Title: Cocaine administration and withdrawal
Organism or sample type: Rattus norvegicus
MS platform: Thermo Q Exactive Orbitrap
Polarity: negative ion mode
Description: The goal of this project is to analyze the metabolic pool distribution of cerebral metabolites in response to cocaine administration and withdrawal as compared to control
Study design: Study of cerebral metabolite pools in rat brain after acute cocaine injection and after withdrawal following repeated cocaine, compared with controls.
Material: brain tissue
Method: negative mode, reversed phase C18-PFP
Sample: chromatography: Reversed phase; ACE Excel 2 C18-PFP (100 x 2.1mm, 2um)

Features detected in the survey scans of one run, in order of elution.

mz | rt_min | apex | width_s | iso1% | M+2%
786.9 | 2.96 | 7.7e3 | 2 | - | -
302.2 | 2.96 | 7.1e3 | 2 | - | -
559.4 | 2.96 | 6.9e3 | 3 | - | -
789.0 | 2.96 | 6.0e3 | 5 | - | -
758.1 | 2.98 | 1.2e4 | 2 | - | -
735.3 | 2.98 | 1.0e4 | 2 | - | -
424.2 | 2.98 | 1.0e4 | 2 | - | -
642.4 | 2.98 | 6.2e3 | 4 | - | -
780.9 | 2.98 | 5.2e3 | 5 | - | -
760.3 | 2.99 | 1.1e4 | 3 | 48 | -
759.2 | 2.99 | 1.0e4 | 3 | - | -
271.1 | 2.99 | 1.7e4 | 2 | - | -
241.1 | 2.99 | 1.6e4 | 4 | - | -
775.2 | 2.99 | 1.6e4 | 2 | - | -
287.1 | 2.99 | 1.6e4 | 2 | - | -
242.2 | 2.99 | 1.0e4 | 2 | - | -
574.0 | 2.99 | 6.1e3 | 4 | - | -
522.3 | 2.99 | 5.5e3 | 8 | - | -
750.1 | 3.00 | 3.5e4 | 3 | - | -
903.9 | 3.00 | 3.1e4 | 3 | 53 | -
377.2 | 3.00 | 2.2e4 | 2 | 25 | -
397.1 | 3.00 | 1.7e4 | 3 | 37 | -
816.0 | 3.00 | 9.5e3 | 3 | 40 | 29
726.1 | 3.01 | 3.9e4 | 2 | 36 | 17
903.2 | 3.01 | 1.4e4 | 3 | - | -
374.2 | 3.01 | 1.4e4 | 2 | - | -
848.9 | 3.01 | 1.1e4 | 2 | - | -
338.3 | 3.01 | 1.1e4 | 3 | - | -
795.1 | 3.01 | 7.3e3 | 5 | 69 | -
227.1 | 3.01 | 7.1e3 | 4 | - | -
770.4 | 3.01 | 5.8e3 | 5 | - | -
847.1 | 3.02 | 2.4e4 | 4 | 42 | -
253.1 | 3.02 | 1.8e4 | 2 | - | -
372.2 | 3.02 | 9.3e3 | 2 | - | -
609.5 | 3.02 | 7.0e3 | 4 | 49 | -
821.6 | 3.02 | 6.2e3 | 2 | - | -
725.2 | 3.02 | 5.5e3 | 2 | - | -
399.2 | 3.02 | 5.4e3 | 5 | - | -
465.2 | 3.02 | 1.3e4 | 2 | - | -
493.2 | 3.02 | 7.4e3 | 2 | - | -
